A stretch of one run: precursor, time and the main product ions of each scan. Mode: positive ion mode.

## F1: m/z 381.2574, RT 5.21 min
m/e = 125.0962 141.1279 151.1128 160.0763 183.1042 193.1294 207.1286 224.1521 227.1027 229.1618 265.1702 268.1471 280.2576 307.1861 331.1498 333.1935 348.2915 351.6782 363.2154 379.2005 379.2516 381.2627
INTENSITY = 154 170 205 173 154 178 157 173 170 178 197 159 151 173 189 165 251 165 205 184 327 1000

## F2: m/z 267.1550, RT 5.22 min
m/e = 95.0817 109.0996 121.1018 127.1121 136.0671 137.0975 143.0173 155.0550 170.1199 182.0769 195.0647 205.0572 211.1060 214.0774 214.1532 227.1057 231.0244 235.0103 239.0764 247.1160 249.1410 260.9192
INTENSITY = 671 737 618 763 684 605 842 526 658 644 671 592 711 592 1000 868 895 539 513 816 605 684

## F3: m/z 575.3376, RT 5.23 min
m/e = 125.0941 171.1028 189.1084 227.1275 245.1370 311.1234 367.2424 369.2298 370.2223 387.2390 388.2383 415.2345 416.2330 517.3044 539.3215 557.3343 557.3905 558.3325 559.3325 573.3115 573.3628 575.3393
INTENSITY = 351 566 218 971 1000 337 328 551 196 865 292 739 252 211 259 506 297 440 200 243 231 411

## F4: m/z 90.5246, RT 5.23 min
m/e = 79.0166 88.0244 88.1059 88.9768
INTENSITY = 320 1000 55 105

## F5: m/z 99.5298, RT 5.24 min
m/e = 88.0200
INTENSITY = 1000

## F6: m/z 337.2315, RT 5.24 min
m/e = 111.0751 121.0997 122.0697 174.9931 229.0716 232.7643 239.1289 243.1434 251.1024 253.8409 256.1291 261.1863 269.1390 275.1108 279.1595 313.0885 316.6624 317.1372 320.1676 324.1541 335.2152 337.2313
INTENSITY = 202 244 229 202 221 210 206 279 225 271 355 210 248 218 225 244 267 263 248 214 412 1000

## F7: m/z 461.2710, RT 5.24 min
m/e = 97.0990 125.0955 143.1052 171.1053 171.1379 227.1268 228.1316 230.2480 245.1360 246.1390 273.1707 370.1735 391.1403 397.2219 407.1706 414.1574 415.2364 443.2610 444.2728 445.2747 459.2310 459.2735
INTENSITY = 354 521 251 451 264 646 374 497 1000 300 751 195 190 438 192 238 192 823 287 241 208 280

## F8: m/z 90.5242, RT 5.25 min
m/e = 79.0186 79.9977 88.0223
INTENSITY = 1000 446 667

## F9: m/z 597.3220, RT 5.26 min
m/e = 133.0842 142.9424 143.1375 149.1302 167.0654 177.1293 179.9855 183.1014 229.1497 307.1904 311.1232 373.2081 380.1996 387.2325 408.3034 409.2278 413.2171 438.2139 563.3564 595.3445 595.4646 597.3288
INTENSITY = 153 109 114 101 108 116 114 128 101 160 456 108 124 140 108 232 113 101 153 583 128 1000

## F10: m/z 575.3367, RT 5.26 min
m/e = 125.0954 135.1169 165.0880 167.1143 227.1273 289.1427 311.1241 349.1894 369.2254 397.2167 399.2362 415.2300 439.2687 461.2525 537.3512 555.3510 557.2726 558.3343 573.2266 573.3057 573.3394 575.3344
INTENSITY = 125 120 159 120 293 126 1000 223 120 178 131 311 180 141 159 139 151 133 133 251 227 151

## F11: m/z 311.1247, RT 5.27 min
m/e = 95.0876 109.0623 113.0556 113.0958 115.1133 127.1212 135.1194 142.9389 147.1152 155.1048 181.0526 217.0992 219.0860 238.1083 243.1093 263.1972 277.2209 293.1707 294.1836 295.2299 295.2667 311.1263
INTENSITY = 49 50 67 51 50 63 60 201 63 60 50 62 66 50 58 59 64 56 54 100 51 1000

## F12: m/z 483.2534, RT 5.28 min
m/e = 91.0519 93.0684 109.1039 143.1044 163.1047 166.1255 184.0714 197.0966 209.0927 211.0873 217.0347 239.1248 267.1171 268.2093 285.1367 286.2737 301.0572 311.1309 363.1729 401.7513 481.2963 483.2552
INTENSITY = 89 86 84 99 104 99 162 88 104 88 105 151 94 86 84 94 91 99 97 113 146 1000

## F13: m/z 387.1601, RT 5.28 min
m/e = 95.0837 132.0601 136.9207 153.0888 154.9349 161.1029 162.1327 172.9433 261.1723 305.1113 309.2094 323.1200 325.1116 341.1275 342.1415 356.0822 359.0778 359.1401 364.1491 365.1512 377.1483 385.2067
INTENSITY = 565 269 782 264 292 329 375 292 269 504 324 440 296 1000 352 315 500 551 352 282 361 384

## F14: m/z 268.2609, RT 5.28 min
m/e = 107.0885 139.1443 151.0444 155.0032 162.0643 163.0234 198.0785 200.0778 207.1317 209.0446 211.1958 213.0452 214.1359 216.1472 233.1894 235.0624 245.0899 250.1139 254.0947 257.1302 258.0725 268.2600
INTENSITY = 440 369 454 447 546 397 468 397 638 475 425 390 411 397 433 362 404 390 433 504 369 1000

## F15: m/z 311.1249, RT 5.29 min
m/e = 123.0723 135.0824 139.1114 142.9394 144.9291 195.1317 203.1767 205.2000 209.0840 221.1915 235.2059 260.1260 267.0926 277.2044 290.1186 290.1593 292.1493 292.2684 293.1503 295.2271 309.2129 311.1272
INTENSITY = 26 29 25 163 38 25 27 24 28 24 25 32 30 35 33 24 33 23 31 54 34 1000

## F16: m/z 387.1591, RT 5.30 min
m/e = 133.8777 136.9221 154.9261 172.9443 254.0916 305.1119 306.1200 316.0537 323.1174 341.0622 341.1313 343.1281 356.0879 359.0754 359.1430 364.1399 367.2959 369.2162 369.3203 377.1194 382.1539 385.2246
INTENSITY = 149 563 217 369 154 188 165 165 378 229 808 152 231 1000 333 330 233 170 163 154 247 276

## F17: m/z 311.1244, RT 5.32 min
m/e = 127.0762 131.9958 133.1003 137.0602 139.1206 142.9367 143.1018 151.1054 171.1025 185.0834 198.0474 200.0973 223.0301 245.0585 268.2622 291.2039 292.2237 293.0987 295.2230 309.1310 309.1635 311.1260
INTENSITY = 87 112 93 102 80 526 80 105 85 115 83 118 87 95 246 82 91 102 151 83 108 1000

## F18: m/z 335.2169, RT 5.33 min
m/e = 125.0561 151.0344 151.1176 165.0573 171.1155 176.9227 195.0980 203.0727 212.1192 217.1517 221.1408 251.1159 259.0546 269.1321 276.2174 292.1386 298.1562 302.2078 322.1038 323.1655 333.1591 335.2185
INTENSITY = 163 66 79 65 69 69 73 86 76 64 65 87 75 92 65 114 91 77 68 76 69 1000

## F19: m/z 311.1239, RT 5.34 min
m/e = 123.0809 125.0917 142.9372 164.1176 174.0962 177.1583 217.1164 218.0969 233.0980 247.2222 254.1862 268.2601 273.1793 276.8097 291.1494 291.1967 292.1317 292.1972 304.1343 309.2044 309.2174 311.1258
INTENSITY = 44 41 233 38 45 40 40 53 44 38 44 190 51 39 55 91 49 40 44 59 67 1000

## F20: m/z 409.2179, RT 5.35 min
m/e = 109.0663 159.0806 167.1039 178.0840 179.9827 239.1285 249.1407 264.2245 267.1505 285.1496 292.1963 339.2017 344.2050 357.1593 361.1989 364.1362 371.1308 383.0842 391.2057 391.2411 407.2389 409.2190
INTENSITY = 60 63 84 61 67 63 58 58 87 65 59 66 75 59 60 61 63 71 84 59 126 1000

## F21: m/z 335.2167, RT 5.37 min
m/e = 116.0759 126.0662 127.0783 135.0774 146.1051 163.1094 195.0894 218.0909 221.1287 221.1494 234.2021 240.0771 241.1453 267.2545 293.1562 294.0941 299.1946 301.1945 322.6751 333.1659 333.2095 335.2179
INTENSITY = 119 121 123 130 142 116 116 128 130 161 130 126 151 121 133 133 114 107 140 109 135 1000

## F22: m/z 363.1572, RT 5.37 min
m/e = 123.0432 135.1154 172.9447 211.0941 223.1071 243.0249 249.1377 253.1020 263.1674 268.1564 270.8945 285.0989 303.1804 309.1561 323.1193 326.2816 331.1737 342.1307 343.1385 344.3118 360.1566 363.1552
INTENSITY = 586 543 474 474 526 448 465 474 534 448 508 448 483 612 552 457 526 741 508 595 646 1000

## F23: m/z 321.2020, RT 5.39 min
m/e = 103.0513 113.0956 123.1163 126.0552 143.0899 176.0822 177.0921 185.0921 187.0709 189.0905 215.1078 219.1005 229.0864 236.1007 258.1138 259.1696 282.9092 288.1419 303.1635 305.1700 319.3098 321.2034
INTENSITY = 111 103 105 146 111 262 109 105 128 122 109 118 120 130 134 161 109 115 103 103 113 1000

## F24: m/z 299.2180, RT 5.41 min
m/e = 93.0664 107.0863 127.0695 129.0559 131.0031 163.0690 163.1071 199.1104 212.0903 224.0984 243.0749 257.2672 258.1937 264.1955 268.1340 270.1355 276.2043 278.1260 281.2061 281.2417 282.1992 282.2276
INTENSITY = 299 274 313 353 279 289 318 293 333 284 293 293 308 443 413 313 279 284 1000 293 293 303

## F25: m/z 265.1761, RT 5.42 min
m/e = 97.1029 135.1147 139.0761 149.0234 153.0493 163.1123 167.1067 172.0046 173.0528 177.0685 186.0922 187.0354 194.1209 198.0504 220.8658 223.0956 226.0991 236.0886 249.1525 263.0712 265.1785
INTENSITY = 172 203 227 266 266 191 203 219 133 215 160 156 258 242 172 145 223 238 246 184 1000

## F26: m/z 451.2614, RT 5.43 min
m/e = 99.1156 111.0080 133.0866 135.1124 139.0785 175.1194 186.1030 209.1357 212.2237 263.1631 305.1699 306.1407 319.1700 322.1076 354.6629 371.2463 392.1909 403.1285 431.1800 448.7539 449.2619 451.2679
INTENSITY = 167 170 175 181 170 190 181 175 201 284 172 187 187 227 178 210 175 175 172 201 655 1000

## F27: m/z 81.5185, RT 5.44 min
m/e = 79.0175 79.5196
INTENSITY = 1000 611

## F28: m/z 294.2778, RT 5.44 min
m/e = 85.0633 90.9741 107.0853 109.0955 137.1279 147.1103 151.1121 196.0891 237.1203 247.2069 254.2818 257.0726 265.2524 268.1733 271.1277 272.1347 272.1675 274.1542 277.0121 277.2163 277.2433 294.2787
INTENSITY = 66 65 73 62 68 70 97 65 76 70 68 77 69 76 70 62 85 74 103 121 62 1000

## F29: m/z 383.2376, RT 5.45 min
m/e = 131.0852 149.0915 151.1153 174.1227 193.1223 195.0967 206.0846 263.1099 266.1207 291.2053 339.1472 343.1357 343.7035 355.1729 361.1540 364.2814 365.2304 367.2575 381.1975 381.2248 381.2599 383.2423
INTENSITY = 260 264 248 252 421 302 277 273 252 364 256 314 252 264 322 252 459 343 256 508 802 1000

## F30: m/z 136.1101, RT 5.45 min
m/e = 97.9914 136.1106
INTENSITY = 96 1000

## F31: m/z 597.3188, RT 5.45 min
m/e = 125.0562 165.0907 181.0766 209.1098 209.1501 251.1496 265.1411 270.0670 273.1458 283.1136 310.1914 337.2678 352.1077 379.2096 392.1594 428.1768 437.2057 440.7584 491.2994 577.3016 579.2759 595.3139
INTENSITY = 231 241 224 197 204 197 194 201 224 201 237 522 207 264 231 197 301 237 197 214 204 1000

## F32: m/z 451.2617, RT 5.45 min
m/e = 95.0895 97.0617 101.0589 102.0678 159.1134 175.0036 181.0873 211.0936 246.0473 279.1394 291.1736 294.1766 297.2293 309.6678 313.1448 318.2012 342.1924 405.2312 441.2307 448.2692 449.2903 451.2678
INTENSITY = 186 175 162 183 217 154 167 175 154 181 162 173 157 165 241 230 188 170 160 175 1000 380

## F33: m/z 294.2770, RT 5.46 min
m/e = 97.0579 97.1023 121.1041 124.0811 133.1050 163.1505 165.1624 176.1403 183.1932 195.1372 222.0803 228.7886 232.2090 255.0791 259.0785 259.1671 265.2475 266.2735 268.0757 277.1481 278.1828 294.2789
INTENSITY = 113 124 105 109 107 120 111 109 134 103 107 122 113 105 117 101 191 107 107 105 115 1000

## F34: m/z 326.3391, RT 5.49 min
m/e = 121.0669 147.1176 167.0811 173.0948 183.0667 194.1599 226.2171 233.1227 243.1062 245.0776 265.2552 273.1602 285.1737 289.1635 293.2457 298.1498 300.1524 307.1481 307.2562 308.1989 311.2004 326.3404
INTENSITY = 46 46 48 46 46 44 55 53 52 44 46 43 50 45 52 48 54 54 75 48 52 1000

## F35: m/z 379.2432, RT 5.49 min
m/e = 121.1020 177.1560 192.0828 195.1233 209.1243 221.1115 223.1344 227.0609 243.1714 259.1671 273.1503 279.1363 302.1909 329.1829 338.1037 343.2537 357.1939 361.1807 365.6919 367.2311 367.4332 379.2443
INTENSITY = 105 125 115 98 101 113 113 137 94 127 105 93 105 93 100 94 100 93 110 98 100 1000

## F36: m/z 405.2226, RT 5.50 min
m/e = 121.0998 139.0809 185.1352 191.1406 193.1462 217.1227 225.0889 227.1278 235.1631 303.1708 326.1208 331.3095 337.1045 341.1197 342.6640 347.1808 361.1732 391.2026 402.7572 403.2470 403.2737 405.2283
INTENSITY = 126 151 180 120 132 117 124 120 124 122 120 132 302 143 128 178 120 120 128 231 195 1000

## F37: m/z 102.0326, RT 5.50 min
m/e = 79.0162 81.8706 82.0183 84.9561 88.0216 89.0219 90.9627 91.0280 97.0290 100.0372
INTENSITY = 713 39 163 126 1000 247 37 421 497 143

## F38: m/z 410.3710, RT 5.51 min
m/e = 95.0854 107.0824 122.0237 131.0854 170.1514 183.9673 223.2179 254.2495 309.7769 333.3160 338.3449 341.2790 348.3199 349.3288 350.3421 358.3172 367.3653 376.3189 377.3203 393.3510 394.3543 410.3736
INTENSITY = 113 93 92 68 115 66 88 89 67 137 84 80 182 113 105 94 98 470 137 125 76 1000

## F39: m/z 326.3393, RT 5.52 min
m/e = 89.0726 97.1030 105.0308 121.1020 128.0408 149.0601 150.0628 155.1024 182.0933 219.2129 225.1100 235.1969 263.0715 282.2809 285.2882 298.6898 300.1776 307.1867 318.1981 320.1466 321.0660 326.3418
INTENSITY = 73 73 133 72 68 190 65 73 68 70 83 125 66 65 85 75 84 66 79 71 73 1000

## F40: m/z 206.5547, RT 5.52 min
m/e = 87.0611 99.0821 105.0339 105.0614 106.0715 144.0011 147.1153 160.9859 164.0824 176.0955 177.0343 179.0073 179.1271 180.0065 194.8706 195.0486 196.0448 196.1208 197.0115 197.0353 197.9890 204.0572
INTENSITY = 253 226 1000 308 190 240 276 633 208 235 507 434 285 208 222 923 249 330 231 249 285 267

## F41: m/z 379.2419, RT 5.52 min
m/e = 99.0523 145.0538 155.0999 156.1651 164.0594 177.0926 195.1124 198.0983 232.1364 253.1631 260.1904 268.1574 283.2346 304.1907 337.1019 338.1055 345.1925 359.1905 363.2529 368.1625 377.2344 379.2414
INTENSITY = 258 267 279 246 258 250 279 275 246 262 275 258 275 262 671 346 271 250 254 250 454 1000

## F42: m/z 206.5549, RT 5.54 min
m/e = 77.0369 105.0330 106.0366 109.0997 116.9958 125.9835 129.1126 144.0034 149.0916 150.1189 160.9895 167.0400 169.1041 179.0024 179.9991 180.2315 193.2181 195.0499 196.1227 197.0131 202.0363 204.0612
INTENSITY = 249 1000 308 189 189 204 209 313 234 224 199 313 303 299 244 154 338 861 323 652 229 269

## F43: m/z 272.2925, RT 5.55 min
m/e = 99.0741 105.0266 156.1724 164.9809 165.1317 176.9680 185.0756 186.1167 197.0910 217.1960 231.0671 244.9281 249.0819 250.1509 251.1308 252.0842 254.1709 263.1456 265.1608 268.9171 270.2438 272.2932
INTENSITY = 201 232 179 254 196 201 179 281 210 201 196 121 134 170 237 254 138 250 232 268 201 1000

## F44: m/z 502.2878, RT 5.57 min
m/e = 121.1012 124.0566 190.1263 203.1784 209.1173 245.0679 320.3000 325.1685 337.0998 341.2135 342.0853 345.1880 361.2747 362.2746 363.2860 417.2433 492.7691 499.3166 499.7696 500.3012 500.3177 502.2880
INTENSITY = 134 132 123 130 126 128 158 121 195 126 119 119 1000 314 171 126 126 180 143 143 208 334

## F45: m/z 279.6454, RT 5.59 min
m/e = 86.0961 104.1025 115.0726 121.1039 139.0150 151.1142 158.0406 162.1299 162.9469 166.0714 167.0397 169.0391 173.1339 184.0751 192.9468 199.9115 222.0147 228.9297 240.1052 245.1925 245.2361 271.1410
INTENSITY = 214 240 206 183 221 191 233 225 225 267 195 218 202 210 210 271 191 195 1000 218 191 248

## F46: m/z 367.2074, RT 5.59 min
m/e = 102.0568 142.9423 145.0942 159.1158 231.1272 233.1558 241.0992 281.1878 285.0455 310.1756 315.1339 321.1294 325.1398 326.1778 331.1351 348.2578 349.1744 349.2637 351.2580 365.1912 365.2641 367.2071
INTENSITY = 230 208 220 195 189 182 198 233 233 204 182 176 695 179 217 267 204 176 198 377 223 1000

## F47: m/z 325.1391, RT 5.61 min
m/e = 85.0651 93.0702 95.0875 123.0831 125.0939 129.0920 131.0463 135.0706 142.9387 145.1014 147.0377 169.0986 221.1082 239.2301 282.1331 291.1461 305.1279 306.7640 307.2157 309.1949 323.1810 325.1409
INTENSITY = 158 189 208 158 161 186 164 173 1000 180 177 164 183 158 164 167 218 189 196 167 410 622

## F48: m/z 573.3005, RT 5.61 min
m/e = 95.0836 97.0989 133.0979 155.0110 169.0986 171.1138 229.1647 245.1474 313.2738 314.2788 337.1056 359.1736 393.2329 401.3026 516.1636 537.0063 537.2905 555.2929 557.3289 560.2947 571.2885 571.3383
INTENSITY = 109 120 141 168 132 122 115 150 1000 216 140 200 154 131 113 113 145 410 131 134 236 209

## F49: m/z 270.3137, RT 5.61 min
m/e = 95.0487 97.1008 99.0402 111.0771 135.1169 150.0503 155.0351 155.1021 158.2083 179.1425 191.1760 207.0798 211.0770 235.2041 238.1232 240.1021 241.2723 242.2006 247.1128 248.9055 258.0849 270.3141
INTENSITY = 97 102 176 102 122 146 94 144 129 127 99 149 107 156 104 149 164 129 99 97 141 1000

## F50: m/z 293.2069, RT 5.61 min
m/e = 91.0575 104.1086 119.0869 139.0290 147.0667 162.9546 173.0919 179.1427 181.0256 181.0630 184.0711 211.0423 223.1341 243.0965 248.1149 248.1996 253.1783 264.1599 269.1615 271.1471 277.1741 293.2100
INTENSITY = 300 180 142 161 167 177 183 221 161 145 155 186 180 183 199 233 170 180 148 151 161 1000

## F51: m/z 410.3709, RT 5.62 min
m/e = 107.0842 111.0792 140.1530 193.1099 193.9710 201.1431 211.0625 227.2195 228.1324 250.2040 257.0405 298.2077 338.3406 359.1820 371.1597 376.3217 380.6808 391.2570 393.2002 408.2229 408.7177 410.3710
INTENSITY = 230 230 241 238 245 257 223 241 234 223 241 275 309 275 653 268 287 234 230 423 279 1000

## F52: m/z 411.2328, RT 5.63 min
m/e = 97.0991 98.0250 171.0899 181.0555 203.1781 221.1952 235.2030 250.1007 277.0025 285.1335 291.0857 323.2163 327.2577 338.3420 338.3641 348.3241 350.3588 372.1730 376.3172 387.8994 409.2206 411.2365
INTENSITY = 44 47 45 52 51 51 51 45 44 56 48 44 50 102 48 54 58 51 77 57 51 1000

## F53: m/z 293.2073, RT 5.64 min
m/e = 97.0638 99.0821 107.0783 109.0998 119.0824 125.0653 125.0942 137.0978 147.0767 151.1134 161.0904 177.1243 220.1775 241.1956 264.1573 274.1711 275.1573 277.1860 284.1531 290.1764 291.2182 293.2098
INTENSITY = 198 233 167 174 215 167 201 226 188 219 285 194 170 156 184 188 160 312 240 177 156 1000

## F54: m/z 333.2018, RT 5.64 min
m/e = 95.0819 104.0723 111.0794 149.0627 178.1721 179.0685 187.1364 210.1417 234.8307 253.2138 266.1536 293.1130 294.1258 295.1849 296.2903 302.1877 304.1213 312.1282 320.1501 326.1749 331.1885 333.2050
INTENSITY = 215 215 264 232 228 248 236 219 219 805 219 211 232 297 215 305 215 248 244 309 484 1000

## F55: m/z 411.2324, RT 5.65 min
m/e = 97.0991 99.0801 100.0512 125.0987 132.0807 151.1155 179.0445 205.1602 238.1238 249.1542 279.1963 297.1165 317.2296 334.1450 338.3387 371.1696 373.1666 374.2746 376.3206 376.3303 409.2593 411.2357
INTENSITY = 128 125 152 125 123 128 132 128 142 128 130 142 134 130 241 140 173 150 140 317 144 1000

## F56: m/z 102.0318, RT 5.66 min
m/e = 79.0163 80.0352 88.0225 91.0275 95.0314 97.0293 99.9079 100.0290
INTENSITY = 376 201 1000 206 45 506 79 367

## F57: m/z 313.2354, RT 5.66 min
m/e = 85.1001 86.1018 97.0599 99.1157 105.0333 113.0599 113.1297 149.0592 153.1283 155.1842 167.1121 169.1948 171.1020 199.1557 232.1151 243.1281 263.0779 268.2617 279.1630 279.2387 295.2246 313.2310
INTENSITY = 328 226 207 213 201 194 188 1000 198 204 252 201 220 182 245 207 217 312 191 185 462 360

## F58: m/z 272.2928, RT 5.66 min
m/e = 95.0838 109.1019 125.1321 156.9794 157.1241 167.0709 181.0635 185.1326 188.8747 193.1989 195.1040 230.2239 235.1541 238.0654 255.1492 263.0360 272.2925
INTENSITY = 554 299 89 165 201 312 232 201 143 76 196 147 210 322 179 183 1000

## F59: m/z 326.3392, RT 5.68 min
m/e = 98.0702 99.0839 121.0996 122.0674 133.0842 142.9379 159.1108 185.0367 205.0971 212.1077 237.2091 247.2412 252.2040 260.1996 276.1812 307.2068 308.1671 308.2934 316.9810 319.1461 324.6593 326.3415
INTENSITY = 65 59 75 58 75 94 62 62 75 70 115 65 68 72 73 72 75 75 59 76 70 1000

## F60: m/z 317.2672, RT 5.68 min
m/e = 106.0863 121.1004 133.1003 135.1124 136.0509 137.1255 149.0534 150.0602 153.0493 191.1376 193.1570 199.9988 200.1171 204.0667 217.1136 221.0995 225.1842 258.2809 264.2344 298.1701 300.2598 313.3665
INTENSITY = 585 278 395 259 322 273 254 1000 249 288 249 298 332 268 317 419 317 415 317 317 390 254

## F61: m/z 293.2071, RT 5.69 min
m/e = 93.0703 99.0779 109.0622 113.0576 113.0978 129.0876 133.0682 135.0800 135.1089 141.1302 148.1088 149.0977 149.1425 185.1322 189.1343 223.1336 233.1316 240.0868 251.0454 251.1621 275.2062 293.2068
INTENSITY = 142 159 181 142 159 155 201 155 256 142 191 217 188 191 155 214 191 168 149 184 146 1000

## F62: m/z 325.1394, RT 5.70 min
m/e = 92.0574 95.0818 97.0970 142.9394 153.0887 183.0989 195.1093 207.1832 211.1351 214.1067 225.1605 229.1409 231.2061 243.1030 245.1959 249.2074 286.2804 289.1768 295.1332 305.2534 323.1674 325.1417
INTENSITY = 116 118 130 282 146 132 132 116 144 144 114 150 118 162 118 130 118 150 155 132 125 1000

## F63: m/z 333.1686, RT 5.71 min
m/e = 93.0703 97.0637 106.0775 161.0650 195.1538 209.0926 217.2047 219.1773 223.0630 228.9571 249.1351 253.2160 254.2159 266.1792 281.1147 286.0985 305.1491 313.1448 314.6681 316.2163 317.2080 322.1435
INTENSITY = 194 173 164 216 164 269 167 173 173 173 173 1000 290 167 176 179 201 228 198 210 204 188

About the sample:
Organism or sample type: Homo sapiens
Instrument: maXis
Material: hand skin swab
Extract: ethanol-water (1:1)
Time: 4 months after first collection (Time2)
Method: maXis Impact, ESI positive
Project: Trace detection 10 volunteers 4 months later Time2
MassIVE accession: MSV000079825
